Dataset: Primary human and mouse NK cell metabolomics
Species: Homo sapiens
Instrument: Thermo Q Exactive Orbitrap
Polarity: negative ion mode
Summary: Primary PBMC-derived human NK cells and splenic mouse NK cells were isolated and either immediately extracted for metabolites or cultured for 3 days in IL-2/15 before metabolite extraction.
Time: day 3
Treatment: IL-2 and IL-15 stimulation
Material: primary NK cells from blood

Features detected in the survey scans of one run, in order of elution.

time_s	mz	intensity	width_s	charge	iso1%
901	458.824	2.9e4	37	-	-
901	565.802	2.2e4	30	-	-
901	695.871	2.0e4	37	-	-
901	110.071	1.9e4	238	-	-
901	668.761	1.9e4	30	-	-
901	467.856	1.7e4	23	-	-
901	471.830	1.5e4	27	-	-
901	577.794	1.4e4	23	-	-
901	346.912	1.4e4	37	-	-
901	353.893	1.1e4	40	-	-
901	498.815	1.1e4	27	-	-
904	291.893	6.3e4	56	-	-
904	417.853	5.9e4	33	-	-
904	408.852	4.6e4	33	-	-
904	589.908	3.7e4	43	-	-
904	590.798	3.4e4	33	-	-
904	606.774	3.4e4	33	-	-
904	484.834	3.1e4	37	-	-
904	496.333	2.2e4	27	-	-
904	564.787	2.2e4	33	-	-
904	351.888	2.2e4	33	-	-
904	946.657	2.1e4	30	-	-
904	410.864	1.9e4	30	-	-
904	434.853	1.9e4	37	-	-
904	325.183	1.8e4	187	-	-
904	250.919	1.5e4	43	-	-
904	598.786	1.4e4	23	-	-
904	605.778	1.4e4	23	-	-
904	540.817	1.4e4	30	-	-
904	512.819	1.3e4	23	-	-
904	646.779	1.2e4	20	-	-
904	482.824	1.1e4	47	-	-
904	125.898	9.7e3	37	-	-
908	409.864	8.4e4	43	2	25
908	418.863	8.2e4	47	1	23
908	356.883	8.2e4	37	1	17
908	344.875	6.8e4	47	-	-
908	311.890	4.8e4	60	-	-
908	576.798	4.8e4	30	-	-
908	609.784	4.1e4	33	-	-
908	355.870	3.8e4	33	-	-
908	442.850	3.8e4	33	-	-
908	156.893	2.1e4	140	-	-
908	283.905	2.0e4	40	-	-
908	137.034	1.9e4	360	-	-
908	463.347	1.6e4	30	-	-
908	116.923	1.6e4	57	-	-
908	412.883	1.4e4	33	-	-
908	385.862	1.3e4	40	-	-
908	164.894	1.2e4	143	-	-
911	336.887	8.1e4	43	2	21
911	389.868	7.7e4	37	2	25
911	364.871	7.3e4	37	-	-
911	462.846	6.1e4	33	-	-
911	456.832	5.9e4	43	-	-
911	450.839	5.1e4	37	-	-
911	562.795	3.3e4	43	-	-
911	628.766	3.1e4	40	-	-
911	396.859	2.2e4	30	-	-
911	116.931	2.1e4	57	-	-
911	331.892	2.0e4	33	-	-
911	924.667	1.9e4	30	-	-
911	365.867	1.7e4	27	-	-
911	418.849	1.7e4	33	-	-
911	449.841	1.7e4	33	-	-
911	406.856	1.5e4	30	-	-
911	100.924	1.0e4	167	-	-
914	397.857	7.1e4	33	-	-
914	548.813	6.6e4	30	1	23
914	515.828	6.1e4	37	-	-
914	303.901	5.9e4	40	-	-
914	568.810	5.1e4	33	-	-
914	503.820	4.3e4	30	-	-
914	375.867	3.8e4	30	-	-
914	522.802	3.7e4	37	-	-
914	384.874	3.7e4	33	-	-
914	840.694	3.2e4	27	-	-
914	629.900	3.0e4	40	-	-
914	116.958	2.5e4	77	-	-
914	682.763	2.4e4	24	-	-
914	159.892	2.1e4	70	-	-
914	818.703	2.0e4	33	-	-
914	712.739	1.9e4	30	-	-
918	495.832	7.4e4	37	-	-
918	601.796	5.6e4	27	1	33
918	556.802	5.1e4	33	-	-
918	523.816	4.4e4	33	-	-
918	621.792	4.3e4	33	-	-
918	629.780	3.9e4	30	-	-
918	654.778	3.9e4	30	-	-
918	620.779	3.2e4	20	-	-
918	674.773	3.1e4	33	-	-
918	640.775	3.1e4	30	-	-
918	376.863	2.9e4	30	-	-
918	118.007	2.9e4	164	-	-
918	662.767	2.9e4	30	-	-
918	707.759	2.7e4	27	-	-
918	587.794	2.5e4	30	-	-
918	842.718	2.4e4	33	-	-
918	96.991	2.3e4	298	-	-
918	588.789	2.1e4	30	-	-
918	602.296	2.0e4	24	2	94
918	386.878	1.9e4	27	-	-
918	185.110	1.9e4	439	-	-
918	567.797	1.8e4	30	-	-
918	608.786	1.8e4	30	-	-
918	158.891	1.3e4	64	-	-
921	101.979	2.6e4	33	-	-
921	813.724	2.3e4	20	-	-
921	555.803	2.2e4	30	-	-
924	82.972	2.0e5	13	-	-
924	950.680	1.5e5	33	-	-
924	895.363	1.3e5	33	-	-
924	683.435	1.2e5	33	-	-
924	944.014	8.4e4	26	-	-
924	767.408	8.3e4	29	-	-
928	228.913	1.4e5	16	-	-
928	873.373	1.1e5	29	-	-
928	240.948	5.1e4	13	-	-
928	902.198	4.3e4	26	-	-
928	648.113	3.9e4	29	-	-
931	165.972	1.9e5	16	-	-
931	392.887	1.9e5	16	-	-
931	270.977	1.9e5	19	-	-
931	560.312	1.8e5	16	2	59
931	376.904	1.7e5	16	-	-
931	162.949	1.6e5	19	-	-
931	294.916	1.6e5	16	-	-
931	139.992	1.4e5	16	-	-
931	271.936	1.3e5	16	-	-
931	686.272	1.3e5	16	2	50
931	342.910	1.3e5	16	-	-
931	185.974	1.3e5	19	-	-
931	802.731	1.3e5	33	-	-
931	91.637	1.3e5	19	-	-
931	188.945	1.2e5	19	-	-
931	122.959	1.2e5	16	-	-
931	183.982	1.1e5	16	-	-
931	196.954	1.1e5	19	-	-
931	106.039	1.0e5	40	-	-
931	131.966	1.0e5	23	-	-
931	719.258	9.7e4	23	-	-
931	91.167	9.6e4	19	-	-
931	147.961	9.5e4	19	-	-
931	661.785	9.5e4	16	-	-
931	134.971	9.3e4	26	-	-
931	79.863	8.8e4	16	-	-
931	162.947	8.7e4	16	-	-
931	468.852	7.6e4	16	-	-
931	164.976	7.3e4	16	-	-
931	286.889	7.2e4	23	-	-
931	306.920	7.0e4	26	-	-
931	114.963	7.0e4	16	-	-
931	103.411	6.4e4	19	-	-
931	81.989	6.1e4	19	-	-
931	438.862	6.0e4	19	-	-
931	161.950	5.9e4	19	-	-
931	931.186	5.5e4	26	-	-
931	76.198	3.0e4	26	-	-
934	908.698	2.0e5	33	-	-
934	310.933	1.9e5	16	-	-
934	256.925	1.9e5	19	-	-
934	205.005	1.8e5	19	-	-
934	416.897	1.8e5	13	-	-
934	302.918	1.6e5	19	-	-
934	613.294	1.6e5	26	-	-
934	295.404	1.6e5	16	-	-
934	124.000	1.5e5	23	-	-
934	484.847	1.5e5	13	-	-
934	220.952	1.5e5	19	-	-
934	74.995	1.4e5	16	-	-
934	246.897	1.2e5	16	-	-
934	701.777	1.2e5	16	-	-
934	161.974	1.2e5	13	-	-
934	772.240	1.2e5	29	-	-
934	633.291	1.1e5	29	2	72
934	163.992	1.1e5	19	-	-
934	666.276	1.1e5	33	2	71
934	190.953	1.1e5	19	-	-
934	362.889	1.1e5	19	-	-
934	255.941	1.0e5	16	-	-
934	505.844	9.8e4	13	-	-
934	845.218	9.0e4	26	2	58
934	83.724	8.6e4	19	-	-
934	825.221	8.6e4	29	-	-
934	165.013	8.6e4	23	-	-
934	73.726	8.5e4	16	-	-
934	90.990	8.1e4	19	-	-
934	372.891	7.9e4	23	-	-
934	296.917	7.9e4	19	-	-
934	580.309	7.7e4	29	2	85
934	100.217	7.0e4	19	-	-
934	183.023	6.9e4	23	-	-
934	91.636	6.7e4	26	-	-
934	402.881	6.3e4	19	-	-
934	743.253	6.1e4	29	-	-
934	248.995	5.4e4	19	-	-
934	269.957	5.4e4	16	-	-
934	454.349	5.4e4	23	-	-
934	109.984	5.4e4	16	-	-
